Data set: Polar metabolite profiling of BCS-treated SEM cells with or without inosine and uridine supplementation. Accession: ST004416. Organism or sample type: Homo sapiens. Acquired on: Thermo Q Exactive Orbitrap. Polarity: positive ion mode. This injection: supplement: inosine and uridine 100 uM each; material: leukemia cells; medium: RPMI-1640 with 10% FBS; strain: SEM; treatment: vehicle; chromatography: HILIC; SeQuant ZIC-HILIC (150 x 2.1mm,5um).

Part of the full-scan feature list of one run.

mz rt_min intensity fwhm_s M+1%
440.943 0.61 6.4e4 82 -
172.116 0.61 5.2e4 8 -
448.363 0.61 4.2e4 8 -
263.081 0.63 1.6e5 37 -
169.086 0.63 8.5e4 100 -
288.253 0.65 4.3e4 13 -
359.371 0.67 1.1e5 65 -
651.471 0.67 5.5e4 44 -
223.096 0.67 5.5e4 52 -
322.910 0.67 5.4e4 23 -
413.021 0.67 5.2e4 30 -
71.086 0.67 4.7e4 12 -
98.984 0.67 4.5e4 43 -
747.608 0.67 4.4e4 13 -
648.518 0.69 6.6e4 97 -
360.323 0.69 4.6e4 16 -
121.101 0.69 4.2e4 12 -
211.133 0.71 6.6e4 65 -
179.143 0.71 5.7e4 65 -
194.162 0.71 5.3e4 25 -
244.932 0.73 5.6e4 47 -
161.133 0.73 5.4e4 8 -
185.117 0.73 4.4e4 12 -
98.071 0.75 2.2e5 6 -
586.540 0.75 3.7e4 12 -
295.154 0.77 6.4e4 71 -
648.404 0.77 4.8e4 40 -
127.050 0.77 4.1e4 6 -
312.253 0.79 5.6e4 12 -
304.899 0.79 5.4e4 44 -
288.253 0.79 4.3e4 12 -
71.085 0.81 4.4e4 10 -
398.178 0.81 4.0e4 13 -
355.224 0.81 3.9e4 12 -
520.333 0.83 5.0e4 29 -
298.127 0.83 4.9e4 13 -
416.264 0.83 4.1e4 10 -
306.300 0.83 3.9e4 13 -
277.179 0.85 4.9e4 26 -
285.290 0.85 4.1e4 7 -
85.076 0.87 4.7e5 6 -
164.067 0.87 6.1e4 85 -
172.170 0.87 5.0e4 23 -
207.018 0.87 3.7e4 8 -
172.116 0.89 5.0e4 14 -
686.437 0.89 4.7e4 10 -
449.337 0.89 3.9e4 11 -
311.313 0.89 3.8e4 6 -
98.071 0.91 2.1e5 6 -
103.087 0.91 1.4e5 16 -
119.082 0.91 7.0e4 17 -
293.195 0.91 5.9e4 66 -
253.216 0.91 5.8e4 34 -
294.206 0.91 5.7e4 29 -
71.085 0.91 5.5e4 13 -
255.159 0.91 5.0e4 14 -
647.560 0.91 4.2e4 10 -
615.574 0.91 3.7e4 12 -
165.127 0.93 5.8e4 18 -
328.175 0.93 4.5e4 7 -
297.242 0.95 5.7e4 48 -
294.227 0.99 4.8e4 35 -
154.123 0.99 4.4e4 11 -
81.070 0.99 4.3e4 18 -
144.138 1.01 5.5e4 36 -
354.248 1.01 5.4e4 29 -
154.086 1.01 4.9e4 8 -
175.090 1.01 4.6e4 16 -
152.107 1.01 4.3e4 18 -
299.161 1.01 3.5e4 8 -
267.195 1.03 8.2e4 94 -
579.535 1.03 6.1e4 28 -
165.018 1.05 6.2e4 89 -
556.441 1.05 4.8e4 20 -
648.506 1.05 4.1e4 6 -
308.294 1.05 4.0e4 8 -
138.066 1.05 4.0e4 5 -
752.513 1.07 8.3e4 100 -
241.154 1.07 7.3e4 91 -
565.567 1.07 6.9e4 84 -
194.154 1.07 5.4e4 37 -
193.144 1.09 7.8e4 88 -
254.121 1.09 6.0e4 35 -
445.335 1.09 4.6e4 40 -
374.362 1.09 4.5e4 13 -
237.169 1.11 7.9e4 90 -
200.128 1.11 7.2e4 95 -
123.117 1.11 5.1e4 26 -
235.169 1.11 4.6e4 10 -
170.081 1.11 4.3e4 28 -
125.096 1.11 4.2e4 24 -
135.102 1.13 9.0e4 96 -
211.097 1.13 5.9e4 66 -
283.190 1.13 5.2e4 67 -
748.617 1.13 4.0e4 8 -
343.295 1.15 7.1e4 91 -
619.525 1.15 6.8e4 81 -
195.138 1.15 6.6e4 83 -
285.206 1.15 5.5e4 44 -
258.170 1.15 5.5e4 50 -
338.157 1.15 5.1e4 32 -
763.598 1.15 4.4e4 8 -
815.634 1.15 4.1e4 23 -
191.164 1.17 7.5e4 81 -
270.115 1.17 4.7e4 25 -
329.153 1.17 4.1e4 20 -
343.187 1.19 5.4e4 28 -
202.144 1.19 4.6e4 26 -
252.158 1.19 3.8e4 18 -
278.247 1.21 2.3e5 58 -
520.333 1.21 8.8e4 24 -
88.112 1.21 6.6e4 86 -
133.079 1.21 6.2e4 85 -
326.253 1.21 5.8e4 60 -
150.113 1.21 5.8e4 64 -
392.313 1.21 5.7e4 8 -
298.127 1.21 5.2e4 12 -
301.089 1.21 5.1e4 20 -
428.384 1.21 5.0e4 36 -
448.363 1.21 4.5e4 6 -
658.509 1.21 4.4e4 48 -
322.910 1.21 4.4e4 14 -
169.122 1.21 4.3e4 8 -
313.284 1.21 4.1e4 18 -
483.408 1.21 4.0e4 5 -
98.071 1.23 2.8e5 6 -
432.280 1.23 1.5e5 28 -
476.306 1.23 1.3e5 20 -
484.254 1.23 7.9e4 89 -
260.185 1.23 7.0e4 84 -
216.159 1.23 6.8e4 84 -
101.060 1.23 6.4e4 71 -
294.206 1.23 4.9e4 18 -
121.101 1.23 4.8e4 11 -
273.253 1.23 4.2e4 12 -
367.268 1.23 4.0e4 10 -
188.176 1.23 4.0e4 20 -
295.211 1.25 1.2e5 82 -
814.687 1.25 3.9e4 16 -
388.253 1.27 1.9e5 30 -
245.138 1.27 4.6e4 32 -
279.251 1.27 4.6e4 31 -
156.102 1.29 8.2e4 95 -
188.128 1.29 6.8e4 91 -
198.112 1.29 4.6e4 22 -
256.175 1.31 1.2e5 62 -
158.118 1.31 7.9e4 88 -
533.388 1.31 7.9e4 91 -
167.107 1.31 6.5e4 96 -
556.442 1.31 6.4e4 13 -
403.232 1.31 6.1e4 56 -
196.126 1.31 5.7e4 29 -
243.206 1.31 5.4e4 38 -
437.373 1.31 5.3e4 26 -
312.253 1.31 5.0e4 26 -
327.201 1.31 5.0e4 10 -
75.055 1.31 5.0e4 7 -
90.091 1.31 4.5e4 31 -
213.168 1.31 4.4e4 17 -
177.127 1.31 4.1e4 24 -
127.050 1.31 3.7e4 7 -
344.227 1.33 1.6e5 36 -
614.482 1.33 8.4e4 61 -
326.305 1.35 5.4e4 23 -
235.169 1.35 4.9e4 24 -
768.552 1.35 4.8e4 12 -
147.117 1.35 4.6e4 48 -
439.382 1.35 4.5e4 19 -
844.435 1.37 6.7e4 64 -
355.224 1.37 4.2e4 26 -
85.076 1.39 3.4e5 6 -
98.071 1.39 3.4e5 5 -
156.077 1.39 8.5e4 28 -
100.076 1.39 5.6e4 70 -
240.152 1.41 6.3e4 63 -
172.116 1.41 5.5e4 24 -
152.107 1.41 4.1e4 29 -
377.325 1.43 6.3e4 24 -
298.127 1.43 4.1e4 7 -
172.097 1.45 5.6e4 69 -
227.176 1.45 5.1e4 42 -
123.117 1.45 4.5e4 19 -
114.055 1.45 4.2e4 24 -
735.571 1.45 4.1e4 6 -
169.134 1.47 5.6e4 25 -
144.138 1.49 5.4e4 34 -
125.096 1.49 4.7e4 26 -
138.055 1.51 7.6e4 94 -
354.248 1.51 6.0e4 35 -
258.170 1.51 5.8e4 19 -
285.206 1.51 5.5e4 14 -
160.097 1.51 5.3e4 34 -
294.227 1.51 5.3e4 24 -
448.363 1.51 5.2e4 10 -
229.143 1.51 4.7e4 38 -
211.079 1.51 3.9e4 10 -
312.126 1.53 8.2e4 85 -
489.361 1.53 6.5e4 72 -
258.206 1.53 6.5e4 89 -
658.508 1.53 6.4e4 18 -
212.201 1.53 5.7e4 20 -
155.045 1.53 5.2e4 25 -
302.243 1.53 5.1e4 13 -
702.535 1.53 5.0e4 17 -
709.490 1.53 4.3e4 10 -
308.294 1.53 4.1e4 13 -
398.178 1.53 4.1e4 8 -
283.175 1.55 1.1e5 72 -
240.142 1.55 4.6e4 23 -
718.573 1.55 4.0e4 8 -
167.034 1.55 3.9e4 13 -
81.070 1.55 3.7e4 7 -
318.191 1.55 3.5e4 8 -
195.123 1.57 4.9e5 103 -
85.076 1.57 3.8e5 7 -
123.092 1.57 1.4e5 84 -
154.086 1.57 5.2e4 25 -
193.122 1.57 5.1e4 70 -
228.123 1.57 4.5e4 10 -
338.157 1.57 4.5e4 10 -
249.185 1.57 4.4e4 30 -
197.117 1.57 4.2e4 10 -
548.229 1.57 4.1e4 6 -
214.144 1.57 4.0e4 40 -
202.144 1.57 3.5e4 11 -
142.086 1.59 7.3e4 94 -
425.287 1.59 5.2e4 38 -
428.384 1.59 5.1e4 17 -
796.540 1.59 4.9e4 63 -
147.055 1.59 4.7e4 24 -
253.216 1.59 4.6e4 17 -
225.148 1.59 4.3e4 13 -
298.127 1.59 4.3e4 10 -
254.084 1.61 8.8e4 73 -
200.201 1.61 5.2e4 23 -
651.470 1.61 4.1e4 8 -
322.910 1.61 3.7e4 12 -
445.177 1.63 7.0e4 90 -
130.086 1.63 6.3e4 78 -
814.686 1.63 5.4e4 22 -
89.060 1.63 5.1e4 50 -
370.280 1.63 4.9e4 18 -
343.154 1.65 5.5e4 50 -
75.055 1.65 5.1e4 11 -
186.222 1.65 4.2e4 26 -
416.264 1.65 3.7e4 16 -
131.162 1.67 1.2e5 82 -
328.295 1.67 9.2e4 46 -
522.252 1.67 6.6e4 86 -
139.075 1.67 5.8e4 61 -
171.102 1.67 5.6e4 41 -
188.092 1.67 3.7e4 7 -
85.076 1.73 6.6e5 6 -
98.071 1.73 2.8e5 7 -
101.071 1.73 1.8e5 7 -
219.057 1.73 1.0e5 78 -
909.545 1.75 1.3e5 6 -
884.544 1.77 1.9e5 6 -
87.398 1.79 5.0e5 17 -
385.273 1.79 2.7e5 8 -
789.036 1.81 4.6e5 12 -
852.593 1.81 3.8e5 7 83
619.754 1.81 3.4e5 5 -
860.592 1.81 2.7e5 8 -
902.571 1.83 5.5e5 21 71
824.564 1.83 5.3e5 16 104
869.091 1.83 4.9e5 13 -
810.551 1.83 3.5e5 8 -
664.114 1.83 3.0e5 7 -
700.482 1.83 2.6e5 6 -
634.764 1.83 2.4e5 6 -
877.089 1.85 5.7e5 7 -
769.509 1.85 5.5e5 16 -
833.063 1.85 5.0e5 13 -
883.106 1.85 4.0e5 10 98
748.525 1.85 3.8e5 7 -
468.390 1.85 3.4e5 8 -
674.285 1.87 5.7e5 10 -
598.062 1.87 4.6e5 14 -
806.039 1.87 4.5e5 11 -
553.702 1.87 4.5e5 8 -
880.587 1.87 4.3e5 10 -
898.601 1.87 3.9e5 10 98
767.024 1.87 3.5e5 12 -
673.458 1.87 3.5e5 7 -
545.026 1.89 6.9e5 24 -
645.428 1.89 6.5e5 23 -
802.000 1.89 5.5e5 16 -
868.590 1.89 5.3e5 14 -
555.019 1.89 5.2e5 6 -
662.095 1.89 5.0e5 7 77
625.518 1.89 4.7e5 14 -
811.050 1.89 4.4e5 20 -
747.997 1.89 4.1e5 10 -
627.077 1.89 3.9e5 8 -
520.340 1.89 3.8e5 8 -
855.574 1.89 3.8e5 12 -
600.396 1.89 3.6e5 6 -
792.023 1.89 3.6e5 9 -
757.555 1.91 6.4e5 30 -
809.022 1.91 6.3e5 18 -
299.161 1.91 6.1e5 26 -
812.544 1.91 5.9e5 22 74
876.586 1.91 5.3e5 20 -
776.581 1.91 5.1e5 8 -
783.524 1.91 3.9e5 15 104
560.035 1.91 3.8e5 8 -
849.562 1.91 3.7e5 9 -
912.617 1.91 3.6e5 12 -
820.620 1.93 6.8e5 33 64
888.569 1.93 6.4e5 29 -
342.191 1.93 6.3e5 24 -
633.077 1.93 6.0e5 11 -
802.551 1.93 5.1e5 16 -
827.551 1.93 5.0e5 15 -
565.375 1.93 4.8e5 13 -
515.007 1.93 4.7e5 14 -
597.727 1.93 4.6e5 14 -
839.556 1.93 4.4e5 16 -
603.534 1.93 4.4e5 21 -
939.596 1.93 4.3e5 8 -
814.037 1.93 4.3e5 14 -
875.109 1.93 3.9e5 10 -
861.093 1.93 3.5e5 12 -
678.469 1.95 6.3e5 30 -
801.498 1.95 6.2e5 11 -
840.571 1.95 5.9e5 30 -
730.459 1.95 5.5e5 21 -
856.583 1.95 5.3e5 38 -
761.515 1.95 5.1e5 17 -
583.387 1.95 5.1e5 16 -
647.909 1.95 5.1e5 26 -
822.538 1.95 5.1e5 18 -
749.621 1.95 4.3e5 20 -
636.422 1.95 3.9e5 6 -
646.434 1.95 3.8e5 7 -
742.983 1.96 6.8e5 18 -
794.003 1.96 6.8e5 16 -
778.509 1.96 6.6e5 23 -
612.401 1.96 5.9e5 17 -
661.925 1.96 5.3e5 15 -
555.353 1.96 5.1e5 10 -
730.573 1.96 4.9e5 18 -
747.498 1.96 4.9e5 15 -
816.566 1.96 4.6e5 16 -
800.523 1.96 4.4e5 18 -
818.510 1.96 4.4e5 18 -
614.446 1.96 4.3e5 20 -
530.352 1.96 4.0e5 14 -
89.842 1.96 4.0e5 17 -
577.519 1.96 3.9e5 16 -
669.923 1.98 7.0e5 29 62
863.627 1.98 7.0e5 23 -
658.473 1.98 6.9e5 26 -
605.550 1.98 6.9e5 24 -
625.395 1.98 6.6e5 24 70
865.556 1.98 6.5e5 21 -
917.583 1.98 6.4e5 23 96
587.387 1.98 6.4e5 31 77
460.294 1.98 6.4e5 26 -
509.814 1.98 6.3e5 25 -
629.549 1.98 6.0e5 17 -
84.285 1.98 5.5e5 31 -
789.545 1.98 5.2e5 22 -
774.484 1.98 5.0e5 17 -
84.507 1.98 5.0e5 41 -
802.511 1.98 4.9e5 21 -
686.431 1.98 4.9e5 14 -
690.539 1.98 4.8e5 15 -
504.321 1.98 4.7e5 18 -
754.534 1.98 4.0e5 16 -
81.505 1.98 3.9e5 18 -
794.564 2.00 6.5e5 38 -
743.498 2.00 6.4e5 22 -
720.551 2.00 6.1e5 28 -
698.956 2.00 5.4e5 16 -
639.410 2.00 5.4e5 21 68
568.711 2.00 5.0e5 18 -
90.066 2.00 4.9e5 31 -
87.735 2.00 4.8e5 34 -
793.556 2.00 4.7e5 25 -
515.342 2.00 4.6e5 7 -
689.558 2.00 4.2e5 18 -
862.534 2.00 3.9e5 14 -
805.490 2.02 6.7e5 20 -
838.555 2.02 5.7e5 33 -
751.544 2.02 5.6e5 37 -
550.351 2.02 5.6e5 28 -
731.605 2.02 5.1e5 29 -
438.971 2.02 5.0e5 8 -
823.512 2.02 4.3e5 17 -
674.285 2.02 4.2e5 9 -
556.369 2.04 7.0e5 29 -
919.602 2.04 6.6e5 23 -
78.174 2.04 5.9e5 26 -
470.332 2.04 5.6e5 17 -
822.634 2.04 5.5e5 37 -
125.000 2.04 5.4e5 36 -
815.515 2.04 5.4e5 15 -
622.407 2.04 5.1e5 24 -
